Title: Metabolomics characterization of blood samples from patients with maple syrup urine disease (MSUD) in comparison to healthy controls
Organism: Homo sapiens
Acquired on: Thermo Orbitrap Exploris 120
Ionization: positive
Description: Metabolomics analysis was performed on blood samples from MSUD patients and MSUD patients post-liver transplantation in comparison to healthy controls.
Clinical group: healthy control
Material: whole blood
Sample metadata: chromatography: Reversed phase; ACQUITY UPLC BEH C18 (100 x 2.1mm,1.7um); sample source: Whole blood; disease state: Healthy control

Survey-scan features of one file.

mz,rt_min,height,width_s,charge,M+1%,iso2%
453.3981,2.58,4.3e5,6,-,-,-
154.9903,2.58,1.9e5,7,-,-,-
436.3997,2.59,7.6e5,6,1,25,-
84.2860,2.59,5.2e5,3,-,-,-
457.3501,2.59,4.7e5,6,1,27,-
584.4736,2.59,4.3e5,7,1,38,-
508.3763,2.59,2.5e5,18,-,-,-
541.4508,2.59,2.2e5,6,1,20,-
74.0973,2.59,1.8e5,2,-,-,-
501.3763,2.59,1.4e5,7,-,-,-
469.3886,2.59,1.4e5,4,1,35,-
524.4524,2.59,1.3e5,5,-,-,-
483.3641,2.59,1.3e5,15,-,-,-
452.3947,2.60,1.5e6,6,-,-,-
540.4472,2.60,5.9e5,8,-,-,-
83.0605,2.61,6.9e5,1,-,-,-
99.0555,2.61,5.9e5,1,-,-,-
87.0918,2.61,4.4e5,1,-,-,-
111.0919,2.61,3.5e5,1,-,-,-
128.1184,2.61,3.2e5,2,-,-,-
123.0793,2.61,2.5e5,1,-,-,-
782.0615,2.61,1.4e5,17,-,-,-
391.3418,2.61,3.8e5,6,-,-,-
480.4260,2.61,3.3e5,6,-,-,-
369.2975,2.61,3.2e5,7,-,-,-
130.1592,2.62,1.5e6,2,-,-,-
392.3735,2.62,7.2e5,6,1,24,-
413.3238,2.62,4.7e5,6,-,-,-
347.3156,2.62,1.8e5,6,1,30,-
364.3422,2.62,8.5e5,7,1,20,-
667.3723,2.65,6.4e5,4,1,22,-
84.2860,2.65,4.5e5,2,-,-,-
846.5487,2.65,1.4e5,15,-,-,-
622.4083,2.67,2.3e5,12,-,-,-
694.4000,2.67,1.5e5,4,-,-,-
629.1955,2.67,1.5e5,5,-,-,-
770.5677,2.67,1.4e5,42,-,-,-
628.1951,2.69,2.7e5,5,-,-,-
679.3640,2.69,1.7e5,4,-,-,-
638.3374,2.69,1.4e6,4,1,32,7
806.5704,2.69,8.4e5,6,-,-,-
804.5532,2.69,5.8e5,5,1,55,-
621.3106,2.69,4.5e5,4,1,36,-
388.2880,2.69,3.7e5,6,-,-,-
643.2928,2.69,3.3e5,5,1,47,-
672.4217,2.69,2.4e5,4,1,43,-
664.3533,2.69,2.3e5,2,1,34,-
754.5371,2.69,1.6e5,6,-,-,-
504.3427,2.69,1.5e5,5,-,-,-
796.5473,2.70,2.6e5,5,-,-,-
86.7285,2.70,1.9e5,5,-,-,-
832.5847,2.70,1.8e5,5,1,56,-
482.3606,2.71,4.5e5,18,-,-,-
807.5739,2.71,4.0e5,7,-,-,-
776.5812,2.71,2.7e5,22,1,43,14
409.3313,2.71,1.7e5,3,1,36,-
130.1591,2.71,1.5e6,2,-,-,-
546.3534,2.71,1.2e6,8,-,-,-
787.6049,2.71,9.2e5,60,1,30,16
762.5922,2.71,4.3e5,49,-,-,-
680.4804,2.71,3.0e5,6,-,-,-
828.5358,2.71,1.7e5,11,-,-,-
663.4543,2.71,1.7e5,9,-,-,-
834.6031,2.71,1.3e5,21,-,-,-
724.5280,2.71,1.3e5,24,-,-,-
742.5391,2.71,1.3e5,25,-,-,-
681.4839,2.73,1.3e5,6,-,-,-
84.2860,2.73,6.0e5,7,-,-,-
708.5120,2.73,4.1e5,12,1,49,16
547.3567,2.73,3.3e5,8,-,-,-
84.3975,2.73,2.7e5,42,-,-,-
775.5684,2.73,2.5e5,43,-,-,-
664.4561,2.73,2.1e5,12,-,-,-
84.5100,2.73,1.8e5,44,-,-,-
798.5635,2.73,1.5e5,6,-,-,-
800.5808,2.73,1.4e5,36,1,57,-
794.6061,2.74,2.2e5,41,-,-,-
562.3272,2.74,1.4e5,9,-,-,-
101.0712,2.74,1.4e6,3,-,-,-
83.0605,2.74,1.3e6,1,-,-,-
87.0919,2.74,1.0e6,1,-,-,-
128.1184,2.74,6.3e5,2,-,-,-
99.0555,2.74,5.2e5,1,-,-,-
111.0919,2.74,5.0e5,1,-,-,-
113.1075,2.74,3.0e5,1,-,-,-
72.0807,2.74,2.0e5,21,-,-,-
123.0793,2.74,1.8e5,1,-,-,-
207.1591,2.74,2.8e5,74,1,15,-
310.3104,2.76,1.4e5,5,-,-,-
101.0712,2.79,1.3e6,3,-,-,-
536.1656,2.79,8.0e5,8,1,45,27
251.1853,2.79,2.0e5,66,-,-,-
284.2948,2.79,1.4e6,6,1,20,-
419.3520,2.79,2.5e5,4,1,36,-
84.2860,2.81,4.7e5,3,-,-,-
808.5688,2.81,1.8e5,18,-,-,-
441.3340,2.81,1.3e5,4,1,32,-
80.0370,2.82,4.6e5,86,-,-,-
84.2860,2.83,4.6e5,4,-,-,-
344.2618,2.83,1.3e5,6,1,27,-
